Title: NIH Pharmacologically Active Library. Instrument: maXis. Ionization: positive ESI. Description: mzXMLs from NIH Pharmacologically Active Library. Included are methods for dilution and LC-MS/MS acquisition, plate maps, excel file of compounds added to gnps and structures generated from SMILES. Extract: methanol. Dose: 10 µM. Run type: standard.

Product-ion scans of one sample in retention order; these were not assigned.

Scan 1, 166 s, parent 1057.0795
[
943.9942:10000,
136.0731:6855,
944.9962:2979,
820.3864:2922,
453.6897:2866,
573.1027:2810,
120.1509:2698,
591.2653:2585,
943.9036:2529,
411.9411:2079
]

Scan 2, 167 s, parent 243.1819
[
102.0890:10000,
128.1059:7358,
145.0471:5684,
202.1055:4060,
110.0944:2539,
146.0470:2539,
165.1080:2437,
109.9107:2385,
99.0460:2335,
101.0308:2234
]

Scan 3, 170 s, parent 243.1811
[
102.0903:10000,
123.1144:4299,
128.1052:1625,
103.0926:1494,
94.0553:1049,
101.1030:786,
184.1682:747,
46.0551:734,
106.0740:721,
154.9867:721
]

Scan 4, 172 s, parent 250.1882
[
145.0482:10000,
116.1054:9834,
123.1172:8237,
202.1037:7227,
117.1065:6050,
136.0726:4539,
102.0900:4453,
211.9325:4202,
127.9668:3950,
121.0974:3782
]

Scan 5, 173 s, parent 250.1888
[
202.1039:10000,
123.1139:8306,
116.1045:7778,
145.0493:4854,
171.0584:4619,
142.1223:3567,
136.0648:3042,
146.0621:2925,
171.1053:2749,
59.0039:2690
]

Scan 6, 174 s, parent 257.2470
[
143.0921:10000,
145.0512:9531,
210.1290:5981,
171.0949:4861,
140.1526:4766,
195.9942:4392,
198.9197:4299,
202.0957:4207,
215.0472:4207,
171.0298:4111
]

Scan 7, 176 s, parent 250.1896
[
116.1057:10000,
123.1145:5269,
102.0891:5068,
202.1097:1664,
117.1048:1564,
103.0940:1362,
107.0808:1223,
159.0420:1122,
213.9278:1122,
101.0189:1082
]

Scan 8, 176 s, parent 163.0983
[
115.0378:10000,
103.0386:8752,
160.0744:8594,
117.0581:8436,
112.0432:8283,
128.0351:8283,
109.0413:7815,
138.0142:7657,
142.0589:7657,
106.0647:7346
]

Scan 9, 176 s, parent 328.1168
[
283.0593:10000,
284.0629:2532,
255.0701:2520,
285.0609:1882,
253.0490:1708,
202.0426:1571,
188.0238:1372,
167.0741:1160,
268.0344:1085,
248.0892:923
]

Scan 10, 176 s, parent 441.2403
[
260.0891:10000,
297.0732:8140,
261.0998:8052,
295.0648:7788,
267.0599:5044,
294.9219:5044,
209.0707:4778,
131.0815:4602,
268.0833:4514,
231.0854:4424
]

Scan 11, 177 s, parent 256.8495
[
102.0901:10000,
202.1073:9746,
145.0476:7617,
123.1164:6636,
124.1193:2190,
143.0898:2095,
165.1107:2031,
146.0695:1936,
95.0832:1841,
99.0436:1682
]

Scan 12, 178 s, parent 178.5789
[
128.0470:10000,
163.0196:9364,
160.0368:9258,
103.0463:7238,
108.0184:6278,
115.0337:5851,
122.0587:5639,
120.0157:5533,
124.0459:5533,
114.9568:5427
]

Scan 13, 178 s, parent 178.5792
[
128.0488:10000,
163.0179:9507,
110.0482:8784,
154.0608:4316,
160.0362:4187,
153.0445:4060,
167.0718:3718,
108.0195:3484,
103.0408:3418,
142.0320:3162
]

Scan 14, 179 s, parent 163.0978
[
145.0475:10000,
160.0703:9448,
144.0405:7793,
150.0462:4646,
118.0701:4409,
155.0562:4409,
158.0672:4331,
145.0801:4253,
161.0869:4094,
103.0466:4016
]

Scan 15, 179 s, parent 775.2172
[
364.9906:10000,
629.0328:9595,
362.9950:8140,
627.0386:7974,
418.0769:5269,
363.9935:5103,
372.9903:4695,
628.0482:4258,
631.0354:4021,
630.0487:3682
]

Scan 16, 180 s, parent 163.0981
[
160.0750:10000,
117.0566:3899,
146.0592:2634,
159.0700:2607,
156.0648:2205,
130.0661:2097,
146.0838:1720,
88.0375:1693,
149.0676:1666,
145.0490:1586
]

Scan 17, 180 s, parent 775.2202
[
629.0383:10000,
364.9896:6143,
362.9905:6123,
627.0439:5376,
631.0288:3716,
628.0440:3037,
630.0361:2781,
418.0705:2617,
420.0765:2360,
365.9949:2032
]

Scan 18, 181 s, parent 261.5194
[
123.1189:10000,
202.1034:7417,
110.0944:6772,
116.1066:6694,
126.0515:3953,
145.0456:3467,
198.9310:3467,
102.0906:3386,
204.1186:3145,
234.9503:3064
]

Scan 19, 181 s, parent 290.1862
[
202.1085:10000,
123.1166:5371,
145.0469:5122,
142.8970:4875,
158.9466:3704,
182.9063:3333,
156.0988:3271,
203.1085:3271,
273.8826:3147,
216.1139:3025
]

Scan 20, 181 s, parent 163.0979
[
160.0745:10000,
117.0570:4761,
146.0595:4507,
145.0538:3225,
130.0623:2803,
147.0636:2113,
118.0607:1859,
158.0575:1831,
116.0448:1605,
159.0689:1564
]

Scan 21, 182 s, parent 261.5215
[
123.1155:10000,
116.1064:8672,
107.0828:4690,
102.0891:4248,
145.0484:4248,
95.0928:4160,
101.0229:3982,
147.8573:3806,
202.1017:3716,
93.0638:3628
]

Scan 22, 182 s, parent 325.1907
[
325.1916:10000,
172.0732:5620,
160.0740:4333,
307.1802:2710,
186.0938:2438,
173.0776:2347,
279.1461:2212,
168.0701:2100,
174.0907:2076,
184.0739:2031
]

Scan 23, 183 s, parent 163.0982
[
160.0740:10000,
117.0567:9346,
146.0593:7485,
145.0504:4858,
130.0638:3623,
118.0625:3218,
158.0584:2206,
159.0651:1832,
136.1141:1534,
129.0548:1451
]

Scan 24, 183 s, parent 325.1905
[
325.1884:10000,
307.1804:6797,
172.0725:5732,
160.0744:3735,
184.0737:3572,
186.0906:2632,
251.1166:2367,
173.0819:2306,
279.1482:2245,
161.0791:2184
]

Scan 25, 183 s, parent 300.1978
[
202.1070:10000,
145.0493:5298,
143.0894:4946,
123.1151:4421,
116.1060:3894,
162.0723:2771,
228.1238:2491,
159.0721:2246,
216.1203:2211,
115.0954:2175
]

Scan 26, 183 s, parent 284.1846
[
145.0475:10000,
202.1052:7959,
101.0220:4897,
102.0899:2327,
203.1131:2205,
128.1042:2123,
242.0633:1959,
103.0940:1919,
143.0921:1919,
204.7588:1919
]

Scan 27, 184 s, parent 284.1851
[
145.0492:10000,
202.1049:6895,
123.1156:5967,
99.0412:2732,
143.0886:2482,
203.1117:2180,
102.0910:2130,
162.0768:2130,
228.1176:2056,
71.9976:1604
]

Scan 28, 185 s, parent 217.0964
[
160.0738:10000,
145.0494:9707,
162.0531:4338,
120.9572:4119,
158.9992:3970,
174.0888:3308,
197.9915:3308,
188.0683:3235,
116.1012:3162,
155.0709:3088
]

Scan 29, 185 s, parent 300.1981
[
123.1186:10000,
246.1367:5371,
138.9628:5278,
143.0921:5093,
108.0903:4907,
170.1199:4907,
145.0463:4629,
227.1327:4443,
159.0595:4353,
203.1159:4353
]

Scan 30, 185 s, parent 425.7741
[
202.1049:10000,
145.0447:5610,
156.1019:5342,
245.1472:4751,
123.1148:4661,
324.2173:4119,
124.1189:3892,
284.1824:3801,
228.1262:3303,
285.1793:3257
]

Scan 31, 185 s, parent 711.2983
[
405.1203:10000,
387.1104:8667,
371.1020:4158,
385.0958:3713,
388.1146:3713,
407.1142:3650,
406.1087:2888,
323.1815:2571,
711.2989:2380,
386.0903:2317
]

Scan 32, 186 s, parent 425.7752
[
202.1057:10000,
145.0551:2688,
143.0923:2639,
184.1326:2524,
285.1833:2242,
228.1187:2032,
102.0920:1799,
123.1137:1636,
182.9789:1519,
205.1236:1378
]

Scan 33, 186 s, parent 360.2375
[
285.0634:10000,
257.0657:3635,
102.0901:3352,
99.0401:2842,
192.9409:2842,
147.1248:2500,
147.8621:2500,
159.0650:2500,
210.7952:2500,
91.9114:2443
]

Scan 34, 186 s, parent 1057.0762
[
943.9959:10000,
353.2955:2522,
325.2120:2072,
390.4068:2072,
136.0746:2028,
477.0063:1847,
710.2054:1711,
720.6454:1711,
813.3485:1666,
891.7505:1666
]

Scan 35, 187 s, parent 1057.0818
[
943.9847:10000,
136.0732:3481,
944.9946:3369,
653.6614:2598,
137.0789:2430,
154.0959:2375,
790.3590:2266,
433.9323:2209,
708.6786:2100,
728.7846:1824
]

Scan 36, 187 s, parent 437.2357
[
437.2372:10000,
168.9459:5220,
390.1866:3235,
116.9585:3162,
177.0188:3162,
394.8240:3162,
141.9871:3088,
252.0456:3015,
241.1596:2869,
299.1893:2793
]

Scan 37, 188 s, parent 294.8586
[
123.1132:10000,
216.1244:8906,
102.0890:7817,
145.0475:7817,
202.1052:6724,
170.0792:6665,
115.0351:6206,
126.0582:5576,
159.0697:4827,
99.0441:4426
]

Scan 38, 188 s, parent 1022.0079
[
943.9848:10000,
665.2076:4260,
495.8112:3796,
741.6888:3425,
871.1744:3333,
596.7172:3240,
934.3412:3057,
944.7067:2964,
943.9297:2871,
721.0302:2686
]

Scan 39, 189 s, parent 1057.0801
[
943.9871:10000,
136.0725:7310,
570.7928:4119,
943.4765:3865,
365.1630:3613,
901.5899:3445,
149.0406:3276,
519.8234:3276,
639.9177:3110,
1040.9336:3025
]

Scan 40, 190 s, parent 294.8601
[
102.0895:10000,
145.0473:6851,
123.1150:5415,
99.0440:2783,
144.0650:2783,
115.0328:2568,
202.1044:2539,
93.0464:1713,
216.1182:1652,
127.0335:1591
]

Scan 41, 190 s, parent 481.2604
[
481.2604:10000,
258.9011:2257,
448.8429:1868,
132.8442:1439,
438.0715:1439,
351.2369:1401,
352.8465:1362,
369.8908:1323,
204.8954:1206,
135.0048:1168
]

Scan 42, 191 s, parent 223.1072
[
144.0425:10000,
205.0755:4578,
121.0394:4460,
219.0661:4082,
171.0923:4053,
154.0645:3733,
120.0396:3062,
169.0620:2654,
206.0820:2654,
195.0841:2625
]

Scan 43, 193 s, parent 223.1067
[
185.0667:10000,
121.0443:9233,
221.0731:5942,
168.0624:5059,
205.0745:4883,
184.0586:4646,
198.0531:4529,
150.0339:4294,
206.0840:3999,
195.0433:3940
]

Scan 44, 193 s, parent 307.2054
[
116.1051:10000,
145.0478:4778,
202.1040:4062,
123.1157:3713,
99.0438:2727,
115.0353:2573,
216.1214:2244,
159.0665:2012,
102.0892:1644,
117.1141:1257
]

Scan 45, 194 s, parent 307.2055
[
116.1046:10000,
145.0470:7495,
202.1031:6274,
123.1170:5576,
99.0442:4424,
102.0896:2854,
115.0375:2681,
144.0593:1808,
159.0641:1699,
146.0463:1635
]

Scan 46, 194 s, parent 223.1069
[
144.0486:10000,
183.0410:9663,
47.9284:9150,
179.0692:8643,
119.0777:8135,
130.0377:8135,
137.0362:8135,
151.0352:7798,
172.0544:7798,
206.0655:7627
]

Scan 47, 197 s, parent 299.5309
[
116.1042:10000,
202.1089:8081,
156.0914:6665,
120.9420:6060,
102.0921:5962,
84.0899:5557,
159.0546:5454,
146.0526:5151,
227.1420:5049,
176.8971:4949
]

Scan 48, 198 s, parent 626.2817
[
410.1798:10000,
239.0800:2644,
240.0946:1736,
409.6819:1625,
411.1812:1625,
353.9809:1570,
463.9473:1433,
409.9640:1240,
411.4928:1240,
425.1791:1212
]

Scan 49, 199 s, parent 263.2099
[
100.1121:10000,
134.0941:4211,
180.1042:3977,
120.0783:3567,
87.1099:3508,
109.0673:3215,
119.0820:3101,
124.1259:3042,
98.0946:2983,
171.1164:2808
]

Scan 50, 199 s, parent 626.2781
[
410.1825:10000,
411.1801:2839,
239.0893:1750,
520.3556:914,
98.0385:895,
249.0120:856,
228.0338:837,
548.9892:778,
307.1256:759,
211.0729:739
]

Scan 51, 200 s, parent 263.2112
[
263.2096:10000,
105.0677:6289,
100.1095:5562,
251.1426:3840,
150.0899:3376,
118.0632:3311,
117.0683:3113,
129.0634:3047,
217.0717:2981,
98.0955:2915
]

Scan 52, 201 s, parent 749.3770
[
410.1781:10000,
411.1787:3455,
568.7124:2603,
382.8963:2479,
277.8296:2399,
411.2380:2357,
368.8353:2317,
159.0645:2155,
410.2255:1910,
284.1890:1870
]

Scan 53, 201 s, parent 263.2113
[
134.0906:10000,
263.2115:5825,
157.0900:5044,
188.1110:4695,
191.0186:4521,
123.9637:4348,
131.0472:4175,
183.0650:4175,
139.0003:3564,
147.0741:3479
]

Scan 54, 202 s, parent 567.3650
[
567.3584:10000,
202.1049:9502,
284.1860:7109,
485.2863:6694,
285.1816:6528,
486.3078:4712,
113.0376:4214,
245.1492:4050,
320.1705:4050,
391.0913:4050
]

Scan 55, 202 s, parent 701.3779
[
362.1819:10000,
363.1863:3079,
364.1861:1094,
367.1612:928,
363.1349:761,
297.0790:571,
181.0856:559,
369.1563:547,
220.9332:535,
258.7538:535
]

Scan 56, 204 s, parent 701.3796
[
362.1775:10000,
701.3828:10000,
363.1949:5796,
354.8386:4492,
241.0731:4421,
363.1716:3840,
221.9343:3550,
246.8023:3550,
288.9567:3262,
464.7532:3262
]

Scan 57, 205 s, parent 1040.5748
[
362.1856:10000,
363.1812:3572,
362.2329:3376,
809.5950:3181,
293.8358:2922,
806.1723:2922,
143.1707:2856,
754.8264:2793,
505.8512:2467,
281.2172:2142
]

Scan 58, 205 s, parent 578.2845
[
239.0892:10000,
362.1822:5327,
363.1985:3860,
240.0913:2554,
329.2482:2336,
284.9008:2228,
168.1861:2174,
275.9352:2174,
158.9591:2065,
194.1288:2010
]

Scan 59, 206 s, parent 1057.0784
[
943.9774:10000,
945.0042:6167,
85.9785:6074,
136.0806:5420,
749.6082:4207,
853.6338:4207,
674.6615:4111,
990.7213:4019,
929.8026:3926,
694.7702:3831
]

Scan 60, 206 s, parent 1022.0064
[
943.9948:10000,
755.3247:5903,
513.9280:3333,
429.8252:3264,
237.1521:3193,
107.9683:3057,
241.0701:3057,
134.9981:2917,
501.4784:2917,
454.9198:2847
]

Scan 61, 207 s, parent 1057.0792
[
943.9820:10000,
136.0716:8940,
490.0760:4514,
317.1404:4160,
712.3035:4160,
561.7620:4070,
627.7676:3894,
947.0160:3806,
250.0654:3716,
703.8187:3716
]

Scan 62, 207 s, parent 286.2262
[
100.1098:10000,
161.1310:4202,
213.1567:2566,
131.0835:2363,
186.1435:2122,
271.2063:2101,
107.0857:1919,
98.0966:1798,
197.1330:1777,
121.0661:1718
]

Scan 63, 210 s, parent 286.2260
[
100.1108:10000,
143.0843:3103,
161.1289:3027,
131.0837:2490,
145.0993:2471,
107.0858:2299,
119.0815:1858,
101.1156:1840,
213.1575:1781,
93.0677:1666
]

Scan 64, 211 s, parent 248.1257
[
159.0396:10000,
109.0421:1923,
120.0985:1185,
239.0964:1068,
68.0095:1049,
161.9292:1049,
160.0454:971,
196.9121:952,
71.9893:854,
217.0719:854
]

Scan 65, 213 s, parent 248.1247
[
159.0416:10000,
120.9945:3035,
109.0412:2886,
160.0477:2637,
139.0354:2537,
136.0757:2339,
234.1183:2339,
133.0533:2289,
157.0448:2289,
124.1523:2239
]

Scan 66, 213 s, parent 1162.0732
[
241.0667:10000,
181.0418:7705,
661.8449:4343,
860.8546:4343,
834.8158:4263,
243.0708:4180,
158.0647:4099,
239.0797:3853,
664.7515:3853,
159.0622:3770
]

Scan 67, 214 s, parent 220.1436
[
161.0733:10000,
148.0680:5200,
103.0273:4880,
117.0662:4399,
205.0809:3999,
132.0450:3679,
138.8643:3679,
135.0929:3601,
134.9541:3521,
105.0677:3359
]

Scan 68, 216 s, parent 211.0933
[
104.0623:10000,
187.9829:9258,
121.0820:9072,
184.0980:7778,
168.9201:7593,
208.0990:7036,
109.0755:6294,
167.0600:6294,
190.0132:5000,
122.9464:4260
]

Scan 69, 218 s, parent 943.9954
[
944.0032:10000,
407.8909:6113,
327.8305:4380,
346.3566:4297,
510.0098:4297,
716.1165:3884,
802.7911:3884,
339.8788:3718,
597.7390:3718,
181.0991:3635
]

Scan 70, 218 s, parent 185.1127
[
98.9820:10000,
100.9569:2208,
104.9923:1917,
156.9679:1833,
88.9569:1792,
131.0565:1542,
118.9669:1333,
116.9607:917
]

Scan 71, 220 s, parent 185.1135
[
98.9808:10000,
106.9573:2213,
138.9465:2131,
97.9695:1803,
140.0490:1763,
136.9454:1598,
171.1080:1598,
101.9533:1558,
174.9778:1516,
144.0772:1476
]

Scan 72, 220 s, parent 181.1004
[
98.9867:10000,
97.9715:5483,
101.9463:4731,
149.0749:4517,
133.0143:4302,
167.0679:4302,
100.9309:3765,
117.0534:3765,
178.0745:3547,
165.0672:2366
]

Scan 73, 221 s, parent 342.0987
[
297.0421:10000,
269.0465:7427,
298.0479:3965,
299.0390:2856,
268.0280:2715,
296.8976:1964,
102.1041:1929,
166.0609:1929,
202.1007:1857,
206.0784:1857
]

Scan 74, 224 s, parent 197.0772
[
174.9705:10000,
158.9642:4575,
105.0657:4363,
156.9778:4363,
139.9500:4043,
169.9953:2979,
156.9583:2766
]

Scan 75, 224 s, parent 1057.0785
[
136.0690:10000,
943.9858:6958,
717.3473:4160,
744.2280:4160,
114.1034:3840,
559.7863:3760,
431.1962:3601,
574.1224:3440,
850.3684:3359,
430.8408:3201
]

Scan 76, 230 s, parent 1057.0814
[
943.9748:10000,
136.0746:7344,
943.9864:7344,
729.0749:4070,
734.3351:3716,
894.1833:3540,
773.9324:3452,
580.7178:3362,
708.8801:3362,
289.9083:3098
]

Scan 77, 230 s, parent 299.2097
[
299.2069:10000,
198.1252:8262,
212.1437:5591,
185.1178:5156,
242.9154:3726,
91.8904:3416,
184.1110:3167,
199.1332:3167,
213.1541:3167,
170.1013:3044
]

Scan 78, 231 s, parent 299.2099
[
185.1163:10000,
196.1051:9658,
299.2078:6113,
212.1428:6001,
182.0935:5884,
184.1093:4114,
120.9507:3713,
49.0636:3428,
169.0854:3315,
163.0226:3257
]

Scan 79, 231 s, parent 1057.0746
[
136.0698:10000,
945.0156:7397,
195.0535:5210,
836.2651:4688,
298.0509:4480,
799.5178:4375,
708.3558:4270,
763.6622:4062,
579.9939:3958,
616.7840:3958
]

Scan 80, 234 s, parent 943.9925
[
943.9950:10000,
250.1723:5049,
451.2002:3960,
128.9482:3862,
790.8914:3862,
764.4218:3762,
320.8908:3564,
740.7574:3464,
542.7530:3367,
504.7733:3267
]

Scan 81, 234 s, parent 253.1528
[
136.0377:10000,
165.0699:8037,
167.0847:5264,
111.0573:2917,
49.0692:2822,
198.9311:2727,
179.0639:2583,
166.0761:2440,
232.0852:2393,
151.0548:2249
]

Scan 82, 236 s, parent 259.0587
[
153.0619:10000,
168.0823:8125,
166.0737:5625,
175.9505:4609,
107.0828:4375,
193.0543:4141,
122.8560:4062,
125.0120:3516,
152.0564:3516,
99.8858:3359
]

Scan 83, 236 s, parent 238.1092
[
136.0475:10000,
225.0777:9150,
109.0610:6929,
170.0513:5815,
157.0626:5488,
183.0508:5034,
158.0470:4836,
213.0712:4836,
228.0963:4771,
154.0591:4707
]

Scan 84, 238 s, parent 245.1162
[
136.0499:10000,
228.1039:9849,
227.0904:9702,
166.0964:8359,
241.0677:7539,
95.0559:7163,
226.0849:7163,
239.0575:6641,
154.0613:6567,
214.0945:5972
]

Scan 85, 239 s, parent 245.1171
[
136.0490:10000,
166.0974:5283,
154.0592:4746,
228.0977:4507,
225.0787:4358,
156.0594:4238,
201.0743:3582,
226.0869:3582,
227.0935:3582,
240.0606:3494
]

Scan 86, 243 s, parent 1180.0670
[
259.0560:10000,
943.9985:2876,
260.0589:1908,
434.1438:1730,
220.9332:1323,
258.1460:1221,
945.0798:1221,
334.9392:1069,
469.9036:1069,
257.0694:992
]

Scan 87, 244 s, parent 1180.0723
[
259.0572:10000,
260.0584:2321,
943.9921:2051,
945.0233:1115,
728.5755:1025,
944.9728:1007,
158.9592:899,
454.3256:863,
203.1416:792,
683.1147:792
]

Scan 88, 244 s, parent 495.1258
[
259.0573:10000,
260.0598:1760,
192.1051:1385,
203.1444:1244,
352.9928:1244,
257.0568:1057,
311.8982:1057,
321.0333:1057,
265.0449:1033,
149.0214:1010
]

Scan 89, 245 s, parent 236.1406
[
142.1214:10000,
136.0519:8018,
179.0852:2416,
198.9254:2367,
96.0190:2125,
142.0821:2029,
143.1255:1981,
156.9779:1981,
106.0617:1932,
133.0717:1932
]

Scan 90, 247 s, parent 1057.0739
[
944.0074:10000,
136.0695:3818,
867.8713:3750,
137.0643:3682,
751.5610:3333,
404.3975:3264,
868.1058:3125,
625.0226:3057,
140.0653:2917,
580.0616:2778
]

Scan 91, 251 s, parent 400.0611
[
141.0104:10000,
121.0275:7744,
199.0063:5342,
281.0065:4216,
142.0100:4167,
183.0087:3872,
295.0327:3284,
295.0089:3137,
115.0375:2991,
116.9328:2942
]

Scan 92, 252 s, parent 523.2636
[
332.1329:10000,
288.1444:9131,
91.0545:6933,
286.1316:4333,
450.1857:3583,
174.0049:3467,
95.0075:3294,
395.4850:3178,
287.1598:2948,
359.1182:2948
]

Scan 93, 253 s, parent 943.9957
[
209.1055:10000,
381.9044:10000,
766.7354:9518,
498.9814:9280,
656.7040:8807,
518.1969:8569,
661.7531:8330,
692.1082:8092,
830.7668:8092,
449.8654:7615
]

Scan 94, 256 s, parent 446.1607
[
386.1277:10000,
160.0609:9785,
102.0552:7744,
248.1072:7744,
204.1275:7529,
177.0535:6987,
446.1602:6987,
143.0900:6772,
356.1692:6558,
149.0750:6450
]

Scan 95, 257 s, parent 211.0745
[
121.0762:10000,
108.9945:2651,
148.0874:2465,
190.1056:2465,
163.1040:2372,
93.0602:2279,
118.9496:2233,
119.0560:2140,
122.0819:2000,
166.0737:2000
]

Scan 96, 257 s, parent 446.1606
[
160.0561:10000,
308.1354:5776,
186.0840:5342,
386.1449:5278,
150.0730:4907,
151.9416:3665,
119.0516:3604,
102.0529:3416,
151.0324:3230,
153.0723:3230
]

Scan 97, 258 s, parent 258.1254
[
211.0744:10000,
153.0667:6831,
183.0760:4951,
155.0834:4355,
152.0617:4209,
165.0685:3862,
106.0658:3713,
166.0711:3118,
143.0565:2871,
58.9749:2625
]

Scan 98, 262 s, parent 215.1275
[
101.0609:10000,
111.0362:4036,
179.0665:3596,
142.1176:3333,
141.0589:3245,
171.1053:1140
]

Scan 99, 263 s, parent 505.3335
[
505.3306:10000,
315.0941:2051,
174.1246:1730,
175.1252:1247,
316.0897:1140,
91.0605:911,
209.1052:858,
269.0618:737,
309.1483:737,
450.6589:724
]

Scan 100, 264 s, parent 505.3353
[
505.3317:10000,
315.0962:4529,
174.1253:4038,
269.1008:1245,
316.0967:970,
192.1373:963,
267.0896:731,
91.0524:673,
175.1313:622,
237.1060:622
]
